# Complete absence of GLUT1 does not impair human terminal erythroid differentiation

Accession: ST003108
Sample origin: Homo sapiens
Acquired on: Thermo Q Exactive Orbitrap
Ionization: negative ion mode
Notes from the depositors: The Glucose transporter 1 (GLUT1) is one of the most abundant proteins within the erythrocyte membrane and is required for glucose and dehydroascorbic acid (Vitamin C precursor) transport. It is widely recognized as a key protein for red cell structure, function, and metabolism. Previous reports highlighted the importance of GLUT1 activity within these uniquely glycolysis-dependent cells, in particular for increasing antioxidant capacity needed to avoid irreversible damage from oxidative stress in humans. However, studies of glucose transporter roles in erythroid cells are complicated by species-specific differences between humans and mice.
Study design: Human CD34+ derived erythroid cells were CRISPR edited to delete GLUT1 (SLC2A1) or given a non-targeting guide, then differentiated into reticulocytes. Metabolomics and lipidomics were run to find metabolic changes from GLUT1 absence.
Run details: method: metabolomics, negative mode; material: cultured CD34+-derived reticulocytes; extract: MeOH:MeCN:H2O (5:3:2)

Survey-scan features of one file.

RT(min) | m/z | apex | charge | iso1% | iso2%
3.97 | 278.8279 | 2.9e3 | - | - | -
3.97 | 141.0907 | 2.1e3 | - | - | -
3.98 | 138.9091 | 3.6e4 | - | - | -
3.98 | 527.9701 | 1.0e4 | - | - | -
3.98 | 118.9501 | 5.6e3 | - | - | -
3.98 | 157.9200 | 5.2e3 | - | - | -
3.98 | 549.9521 | 3.2e3 | - | - | -
3.98 | 730.1790 | 2.8e3 | - | - | -
3.98 | 127.0750 | 2.6e3 | - | - | -
3.98 | 158.0810 | 2.5e3 | - | - | -
3.98 | 246.9358 | 2.4e3 | - | - | -
3.98 | 110.9685 | 2.4e3 | - | - | -
3.98 | 259.8529 | 2.4e3 | - | - | -
3.98 | 116.9611 | 2.2e3 | - | - | -
3.99 | 121.9425 | 4.0e3 | - | - | -
3.99 | 220.9358 | 3.6e3 | - | - | -
3.99 | 307.0649 | 3.1e3 | - | - | -
3.99 | 300.9118 | 2.3e3 | - | - | -
3.99 | 156.9198 | 4.4e4 | - | - | -
3.99 | 220.9130 | 2.6e4 | - | - | -
3.99 | 178.9716 | 1.8e4 | - | - | -
3.99 | 198.9170 | 1.3e4 | - | - | -
3.99 | 196.8682 | 1.2e4 | - | - | -
3.99 | 326.9083 | 6.5e3 | - | - | -
3.99 | 308.9158 | 6.4e3 | - | - | -
3.99 | 178.9782 | 3.6e3 | - | - | -
3.99 | 330.8402 | 3.0e3 | - | - | -
3.99 | 221.9131 | 2.9e3 | - | - | -
3.99 | 166.9582 | 2.9e3 | - | - | -
3.99 | 192.9257 | 2.1e3 | - | - | -
4.00 | 164.9559 | 2.3e4 | - | - | -
4.00 | 178.9019 | 1.9e4 | - | - | -
4.00 | 100.9841 | 1.7e4 | - | - | -
4.00 | 244.9054 | 1.3e4 | - | - | -
4.00 | 260.9055 | 9.5e3 | - | - | -
4.00 | 178.8872 | 8.8e3 | - | - | -
4.00 | 200.9537 | 6.9e3 | - | - | -
4.00 | 198.9307 | 6.4e3 | - | - | -
4.00 | 182.9877 | 6.3e3 | - | - | -
4.00 | 186.9380 | 6.0e3 | - | - | -
4.00 | 302.9165 | 4.7e3 | - | - | -
4.00 | 186.9285 | 4.4e3 | - | - | -
4.00 | 260.8484 | 4.4e3 | - | - | -
4.00 | 278.8840 | 4.1e3 | - | - | -
4.00 | 152.9380 | 3.8e3 | - | - | -
4.00 | 159.9380 | 3.7e3 | - | - | -
4.00 | 262.8716 | 3.4e3 | - | - | -
4.00 | 342.8535 | 2.8e3 | - | - | -
4.00 | 274.8859 | 2.4e3 | - | - | -
4.00 | 179.9021 | 2.3e3 | - | - | -
4.00 | 223.8875 | 1.9e3 | - | - | -
4.01 | 99.0048 | 4.9e4 | - | - | -
4.01 | 116.9710 | 4.0e4 | - | - | -
4.01 | 246.9808 | 3.4e4 | - | - | -
4.01 | 180.9252 | 2.5e4 | - | - | -
4.01 | 181.0084 | 2.3e4 | - | - | -
4.01 | 74.9603 | 1.6e4 | - | - | -
4.01 | 222.9362 | 1.6e4 | - | - | -
4.01 | 184.9150 | 1.3e4 | - | - | -
4.01 | 178.9330 | 1.0e4 | - | - | -
4.01 | 246.8902 | 8.7e3 | - | - | -
4.01 | 108.0052 | 8.3e3 | - | - | -
4.01 | 268.9422 | 7.7e3 | - | - | -
4.01 | 164.9770 | 7.0e3 | - | - | -
4.01 | 262.9550 | 6.3e3 | - | - | -
4.01 | 150.9612 | 6.2e3 | - | - | -
4.01 | 236.8611 | 4.8e3 | - | - | -
4.01 | 198.8915 | 4.7e3 | - | - | -
4.01 | 223.0195 | 4.3e3 | - | - | -
4.01 | 282.9578 | 4.0e3 | - | - | -
4.01 | 204.9029 | 3.9e3 | - | - | -
4.01 | 164.9628 | 3.1e3 | - | - | -
4.01 | 316.9266 | 3.1e3 | - | - | -
4.01 | 129.0179 | 2.9e3 | - | - | -
4.01 | 266.9052 | 2.9e3 | - | - | -
4.01 | 182.9667 | 2.9e3 | - | - | -
4.01 | 222.9153 | 2.6e3 | - | - | -
4.01 | 278.9034 | 2.6e3 | - | - | -
4.01 | 142.9948 | 2.5e3 | - | - | -
4.02 | 206.8971 | 3.3e4 | - | - | -
4.02 | 244.8744 | 1.4e4 | - | - | -
4.02 | 248.9390 | 9.5e3 | - | - | -
4.02 | 330.9163 | 4.8e3 | - | - | -
4.02 | 224.9332 | 4.4e3 | - | - | -
4.02 | 207.8972 | 4.4e3 | - | - | -
4.02 | 326.8777 | 4.1e3 | - | - | -
4.02 | 368.9192 | 3.4e3 | - | - | -
4.02 | 366.8703 | 2.9e3 | - | - | -
4.02 | 144.9741 | 2.3e3 | - | - | -
4.03 | 310.9349 | 2.0e4 | - | - | -
4.03 | 104.9523 | 1.7e4 | - | - | -
4.03 | 334.8961 | 1.4e4 | - | - | -
4.03 | 134.9717 | 1.3e4 | - | - | -
4.03 | 294.9033 | 1.2e4 | - | - | -
4.03 | 286.8903 | 8.7e3 | - | - | -
4.03 | 378.9222 | 8.3e3 | - | - | -
4.03 | 182.9222 | 8.1e3 | - | - | -
4.03 | 350.8700 | 5.8e3 | - | - | -
4.03 | 392.9378 | 5.7e3 | - | - | -
4.03 | 254.9262 | 5.3e3 | - | - | -
